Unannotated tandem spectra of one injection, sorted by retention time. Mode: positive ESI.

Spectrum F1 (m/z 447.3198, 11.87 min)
149.0962 100
387.2881 36
121.1004 12
165.0913 12
388.2912 11
109.1010 10
150.1002 10
445.2829 9
93.0688 9
137.1306 8
232.0979 8
163.1449 7
95.0820 7
231.2168 6

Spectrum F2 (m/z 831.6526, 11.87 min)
447.3076 100
448.3115 26
407.3134 19
449.3131 5
408.3162 4
387.2868 3
443.2790 2
444.2758 1

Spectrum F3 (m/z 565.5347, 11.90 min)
265.2526 100
247.2419 67
149.1321 35
135.1154 33
121.1003 20
109.1008 18
139.1107 18
163.1465 18
153.1274 17
167.1438 17
177.1635 16
266.2563 16
191.1792 12
529.4991 12

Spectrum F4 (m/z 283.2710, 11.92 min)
107.0847 100
93.0692 95
121.1006 86
135.1168 79
95.0853 64
149.1311 62
109.1002 52
97.0996 40
111.0794 35
97.0641 34
163.1494 30
125.0958 24
177.1611 20
139.1122 20

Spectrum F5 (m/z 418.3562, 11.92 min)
177.0903 100
137.0592 99
138.0661 27
400.3334 23
191.1062 21
136.0464 19
163.0746 17
178.0950 13
150.0672 10
152.0344 9
189.0056 9
273.2236 9
203.0191 8
185.0104 8

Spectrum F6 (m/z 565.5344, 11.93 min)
265.2525 100
247.2418 67
135.1160 43
149.1316 35
121.1001 31
163.1476 21
266.2556 20
177.1636 19
109.1001 19
139.1113 18
95.0846 18
153.1270 14
191.1790 14
248.2449 13

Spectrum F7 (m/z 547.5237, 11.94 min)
529.4949 100
135.1152 61
109.0998 58
530.5005 51
121.0993 50
95.0855 44
265.2547 43
511.4852 26
149.1312 25
123.1152 25
147.1143 23
247.2403 22
119.0840 20
191.1775 19

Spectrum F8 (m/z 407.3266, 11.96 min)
136.0381 100
339.2208 21
388.2891 18
405.3011 12
357.2358 12
154.0500 11
121.1031 10
105.0708 9
389.2849 9
107.0868 9
138.0547 9
93.0665 9
108.0439 7
321.2088 7

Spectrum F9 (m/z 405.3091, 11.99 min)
339.2203 100
136.0371 97
137.0387 33
107.0844 31
403.2739 28
357.2362 24
138.0498 23
108.0405 22
159.1162 20
119.0875 20
147.1154 19
388.2906 19
135.1137 19
81.0635 18

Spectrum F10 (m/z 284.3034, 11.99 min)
135.1160 100
93.0690 96
102.0921 65
107.0842 65
149.1327 56
88.0746 53
97.0645 49
95.0854 46
121.0992 38
125.0958 34
153.1242 29
97.0992 26
116.1054 26
105.0688 24

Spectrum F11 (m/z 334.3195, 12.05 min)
93.0691 100
110.0613 83
109.1005 79
278.2510 62
154.1214 61
121.1026 53
95.0841 53
166.1215 44
140.1070 41
98.0576 39
96.0823 39
180.1374 33
128.1039 33
168.1415 31

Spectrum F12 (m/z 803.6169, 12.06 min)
405.2977 100
421.2914 60
406.3000 30
422.2961 17
285.2423 16
278.2444 12
419.2797 8
361.2681 7
407.3079 6
423.2914 5
644.4630 5
313.2744 4
301.2473 3
626.4553 3

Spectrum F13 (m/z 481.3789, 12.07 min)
376.2163 100
361.0125 91
368.0121 90
189.0092 88
244.8858 85
226.8862 77
320.9675 74
209.1780 71
172.0089 69

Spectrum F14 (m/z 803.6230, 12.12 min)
405.2968 100
421.2920 91
406.3005 26
422.2953 24
423.2982 4
361.2709 3
407.3027 2
278.2472 2
125.0201 2

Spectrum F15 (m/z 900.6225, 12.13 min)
508.3056 100
355.2617 86
864.5748 59
492.3097 43
509.3106 32
309.2572 29
865.5778 24
356.2670 22
337.2559 21
357.2776 20
339.2683 16
866.5793 16
711.5331 15
493.3086 9

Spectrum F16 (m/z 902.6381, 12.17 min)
492.3103 100
493.3131 30
357.2785 13
339.2682 12
494.3209 5
340.2723 5
201.1661 3
321.2573 3
236.0932 3
215.1778 3
358.2880 3
848.5823 3
136.0369 2
885.5997 2

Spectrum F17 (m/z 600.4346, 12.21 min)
221.1530 100
165.0888 69
203.1417 36
222.1545 28
340.2407 27
181.1228 21
287.1983 17
299.1995 17
234.1603 15
197.1307 14
520.3562 13
352.2420 13
207.1404 12
163.1089 12

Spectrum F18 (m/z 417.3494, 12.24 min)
161.1317 100
273.2223 87
255.2112 50
147.1161 26
151.0761 19
274.2223 15
162.1360 10
159.1149 9
256.2180 9
119.0841 9
145.1002 8
152.0336 7
191.1083 7
173.1315 6

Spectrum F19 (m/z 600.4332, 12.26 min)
221.1533 100
165.0903 49
203.1429 32
340.2397 28
247.1686 19
440.2922 19
181.1217 16
222.1574 15
299.2011 15
145.1001 15
352.2410 12
163.1105 11
325.2136 11
147.0801 10

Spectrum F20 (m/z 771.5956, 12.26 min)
393.2971 100
401.2650 64
394.3032 19
402.2720 12
403.2835 9
184.0728 8
358.2881 8
403.3187 6
405.2915 5
305.2548 3
394.2648 3
395.3185 3
391.2584 3
189.1675 3

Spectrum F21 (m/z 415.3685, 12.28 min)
151.0750 100
191.1060 32
177.0904 11
152.0782 9
161.1320 8
205.1212 8
273.2204 8
255.2079 7
123.0787 5
192.1093 5
165.0904 3
163.1114 2
173.0952 2
147.1175 2

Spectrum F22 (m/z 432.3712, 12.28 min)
151.0747 100
414.3488 43
191.1056 31
150.0666 19
152.0791 16
415.3539 14
177.0905 6
192.1114 5
189.0905 5
164.0814 4
138.0690 3
205.1224 3
217.1229 3
175.0740 2

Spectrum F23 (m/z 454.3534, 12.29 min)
172.0486 100
305.2834 71
213.0884 46
224.0952 33
174.0643 21
159.1194 16
148.1181 15
173.0542 13
109.1040 13
436.3328 12
231.1740 12
221.1552 11
437.3419 10
283.2630 10

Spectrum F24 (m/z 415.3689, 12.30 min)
151.0746 100
191.1062 31
152.0782 10
177.0906 10
205.1219 8
123.0788 5
192.1085 3
161.1317 3
165.0912 3
273.2218 2
176.0829 2
255.2103 2
135.0806 2
95.0846 1

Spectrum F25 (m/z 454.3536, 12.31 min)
172.0490 100
305.2835 97
213.0860 42
121.1012 39
161.1287 24
201.1656 23
224.0899 22
174.0654 21
119.0869 21
173.0501 21
200.1987 21
305.2530 19
306.2885 18
227.1976 17

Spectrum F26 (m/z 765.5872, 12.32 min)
357.2784 100
355.2630 54
358.2824 19
309.2584 18
337.2512 15
356.2672 14
373.2733 14
729.5451 11
339.2680 8
730.5457 7
310.2608 5
245.1534 4
215.1805 4
338.2519 4

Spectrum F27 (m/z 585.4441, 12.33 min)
109.1010 100
145.1005 63
157.1006 52
183.1165 43
221.1534 41
133.0995 40
159.1148 38
173.1315 33
185.1309 28
209.1329 27
175.1471 25
201.1647 25
187.1488 23
237.1619 22

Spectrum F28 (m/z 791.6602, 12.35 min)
407.3122 100
408.3160 26
789.5595 17
788.5532 5
409.3200 3
184.0742 2
405.3006 2
299.2540 2
185.0716 1
771.5474 1
415.2799 1
395.2509 1

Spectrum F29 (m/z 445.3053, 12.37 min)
165.0885 100
385.2728 79
386.2758 22
136.1190 19
177.0891 19
303.2685 18
109.0971 16
133.0959 16
149.0921 16
187.1451 15
161.1311 13
205.1177 13
137.0947 13
426.3679 13

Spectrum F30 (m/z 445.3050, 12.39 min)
385.2720 100
165.0887 23
303.2705 22
386.2733 20
147.1157 11
107.0827 8
135.0797 8
81.0693 8
205.1164 7
95.0847 6
387.2717 6
285.2602 6
149.1305 6
159.1174 5

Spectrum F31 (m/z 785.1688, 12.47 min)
184.0720 100
524.5052 22
185.0751 10
525.5092 6
403.2801 5
312.2904 4
180.1037 3
525.4499 3
125.0030 3
628.3945 3
407.3126 2
783.4891 2
124.9706 2
360.0331 2

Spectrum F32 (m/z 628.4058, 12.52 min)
182.0492 100
250.1097 40
194.0490 27
196.0600 13
560.3275 9
610.3732 9
183.0603 7
252.1041 7
625.0457 6
251.1113 5
281.9045 5
113.0569 5
261.2256 5
302.0353 5

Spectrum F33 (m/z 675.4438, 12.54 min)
616.4109 100
615.3924 65
357.2752 53
673.4918 48
321.2366 47
672.4937 45
271.0877 40
196.1225 39
352.2373 36
437.1998 36
300.0745 36

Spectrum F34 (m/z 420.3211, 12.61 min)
136.0387 100
108.0435 16
402.3027 15
154.0500 13
137.0416 12
403.3007 6
376.3222 5
138.0537 5
110.0581 3
267.2664 3
234.1157 3
151.0739 3
262.1412 3
192.0575 3

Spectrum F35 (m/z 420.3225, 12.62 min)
136.0388 100
402.2998 14
154.0502 13
108.0436 12
110.0588 8
137.0426 7
138.0550 5
376.3204 4
164.0322 3
403.3045 3
206.0824 3
267.2681 3
234.1150 2
290.1793 2

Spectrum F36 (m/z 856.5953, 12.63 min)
337.2740 100
696.4962 41
262.2519 29
422.3253 29
338.2755 26
360.2342 24
280.2632 21
404.3156 18
678.4886 13
434.2717 12
420.3133 12
697.5040 11
423.3242 10
679.4902 8

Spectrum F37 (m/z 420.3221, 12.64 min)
136.0385 100
402.3006 16
108.0434 13
154.0493 13
110.0588 9
137.0422 8
376.3205 5
403.3042 4
164.0347 4
220.0956 3
234.1121 3
109.1011 3
138.0540 3
95.0848 3

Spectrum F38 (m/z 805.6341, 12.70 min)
405.2969 100
423.3079 36
406.2965 22
204.0861 8
180.1030 7
424.3138 6
405.2457 6
301.1547 5
302.1568 3
407.3033 3
186.0797 3
138.0557 2
584.2530 2
147.1178 2

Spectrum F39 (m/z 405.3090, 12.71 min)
113.0589 100
125.0194 29
323.2914 22
324.2862 20
180.0848 16
119.9579 15
122.1007 12
143.0031 12
132.9610 12

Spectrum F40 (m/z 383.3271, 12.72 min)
113.0592 100
95.0476 60
305.2841 58
323.2958 28
306.2872 16
95.0852 8
135.1165 7
323.2610 6
324.2952 6
147.1126 5
109.0652 5
96.0515 5
114.0602 5
123.1158 4

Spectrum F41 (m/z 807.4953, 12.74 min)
423.3071 100
405.2966 88
406.2991 29
424.3128 24
301.1537 20
180.1020 19
184.0711 8
666.3945 7
425.3173 6
462.2003 6
584.2625 6
789.4426 5
489.3030 5
486.2643 4

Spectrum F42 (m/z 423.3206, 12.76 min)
136.0385 100
363.2821 78
154.0487 44
164.0341 41
137.0420 37
138.0540 30
403.2986 29
421.3241 28
121.0992 28
109.0440 27
331.2037 26

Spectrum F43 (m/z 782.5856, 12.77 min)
464.2841 100
184.0709 57
465.2858 25
339.2628 15
423.3135 14
208.0644 12
466.2923 12
215.1806 12
524.5063 11
340.2740 9
525.5077 9
424.3064 9
321.2606 8
355.1719 6

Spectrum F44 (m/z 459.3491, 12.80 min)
224.0951 100
144.0798 59
225.1012 33
223.0873 20
237.1021 17
431.3423 9
226.1050 8
158.0131 5
235.0988 4
77.0388 4
361.2422 4
95.0857 3
225.0613 3
202.9002 3

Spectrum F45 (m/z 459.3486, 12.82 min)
224.0927 100
225.0977 18
237.0998 16
144.0783 9
223.0811 8
431.3365 7
226.1055 5
145.0851 3
224.0513 3
238.1057 3
349.2277 3
432.3482 3
222.0803 2
147.1160 2

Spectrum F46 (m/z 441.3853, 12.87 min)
287.2383 100
189.1625 75
235.1666 62
233.1921 61
149.0948 50
177.1636 45
175.1456 41
191.1785 37
147.1149 35
133.0990 29
137.1305 28
121.1038 27
135.0814 27
109.0995 26

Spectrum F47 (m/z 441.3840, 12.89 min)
287.2368 100
235.1681 93
135.1161 68
149.0950 67
233.1880 60
189.1626 51
121.1007 42
107.0859 36
137.1322 34
285.2217 33
177.1639 33
133.1013 33
123.1170 31
187.1489 30

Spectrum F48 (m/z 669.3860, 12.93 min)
306.2820 100
286.0262 25
622.0322 19
307.2838 15
288.0256 10
121.0990 8
346.0811 7
319.0584 7
320.0409 6
318.0652 5
180.1440 5
497.4911 5
357.2765 5
364.0912 4

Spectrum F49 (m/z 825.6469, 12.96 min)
397.3093 100
398.3143 29
357.2814 18
399.3153 6
379.2985 6
253.1951 4
287.2010 4
358.2829 4
255.2104 3
303.2356 2
468.3539 2
213.1711 2
754.5773 2
753.5952 2

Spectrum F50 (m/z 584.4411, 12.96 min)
299.1393 100
173.1320 15
300.1358 14
286.1309 13
221.1552 11
145.1003 9
558.0161 9
119.0857 8
95.0859 8
158.1084 7
183.1154 7
109.1021 7
159.1099 7
211.1452 7

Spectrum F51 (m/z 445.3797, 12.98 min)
165.0898 100
428.3643 34
164.0819 26
205.1216 18
166.0935 11
429.3695 8
177.0902 8
191.1052 8
149.0944 7
203.1052 6
189.0910 4
163.1109 4
219.1377 4
136.0871 3

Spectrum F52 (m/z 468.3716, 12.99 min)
186.0644 100
305.2822 68
187.0643 64
107.0839 30
306.2854 28
166.0943 25
205.1269 23
227.0903 22
306.2612 20
179.1456 19
102.9777 18

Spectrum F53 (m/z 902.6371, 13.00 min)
492.3109 100
493.3137 32
339.2679 15
357.2782 9
494.3177 5
510.3228 5
321.2579 4
340.2725 3
848.5791 3
884.6036 3
866.5898 3
849.5826 2
236.0930 2
885.6083 2

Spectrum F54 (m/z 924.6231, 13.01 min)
532.3050 100
922.0208 56
533.3113 37
468.3516 32
477.3629 20
469.3679 18
923.0384 17
907.5527 16
906.6320 16
923.0031 16
922.5114 15
83.0882 15
560.3251 14
187.1524 13

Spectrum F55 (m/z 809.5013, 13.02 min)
184.0717 100
180.1001 56
303.1695 51
462.1992 14
185.0780 13
313.2754 13
297.1270 11
501.3082 10
666.4012 9
791.4703 9
304.1695 8
586.2668 7
285.1210 6
181.1019 6

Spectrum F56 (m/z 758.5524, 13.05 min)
362.3056 100
184.0729 86
299.2570 32
363.3096 20
142.0852 12
300.2715 8
128.0686 6
364.3084 6
380.3088 6
460.2721 5
758.5583 5
755.5563 4
165.1217 4
357.2053 4

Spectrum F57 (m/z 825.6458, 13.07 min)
397.3096 100
398.3132 28
357.2784 16
437.1909 10
399.3152 5
241.1950 5
415.3208 4
358.2809 4
339.2674 3
287.1995 3
438.1985 3
215.1768 2
227.1765 2
289.2180 2

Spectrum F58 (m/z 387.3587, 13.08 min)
95.0844 100
109.0987 47
123.1143 14
121.1024 9
309.3096 8
81.0640 6
97.0988 6
95.0528 6
93.0697 4
275.1468 4

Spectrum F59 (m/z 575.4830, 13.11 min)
277.2159 100
295.2260 60
147.1152 35
133.0990 30
107.0843 29
165.1250 29
149.1310 27
109.0992 25
263.2362 25
151.1099 25
161.1318 24
123.1145 23
259.2081 21
125.0944 21

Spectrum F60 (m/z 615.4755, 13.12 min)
335.2179 100
336.2209 22
613.4469 19
337.2365 17
317.2094 17
597.4484 9
319.2188 6
598.4520 5
339.2457 5
595.4245 5
221.1613 5
595.4724 4
599.4589 4
545.3202 4

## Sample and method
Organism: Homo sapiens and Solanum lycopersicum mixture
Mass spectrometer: maXis
Study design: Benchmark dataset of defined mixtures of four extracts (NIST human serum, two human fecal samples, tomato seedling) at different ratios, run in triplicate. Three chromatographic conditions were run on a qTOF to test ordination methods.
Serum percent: 0
Material: mixture of human serum (NIST SRM 1950), human fecal extracts and tomato seedling extract
Extract: 70/30 methanol/water, SPE Oasis HLB
Study: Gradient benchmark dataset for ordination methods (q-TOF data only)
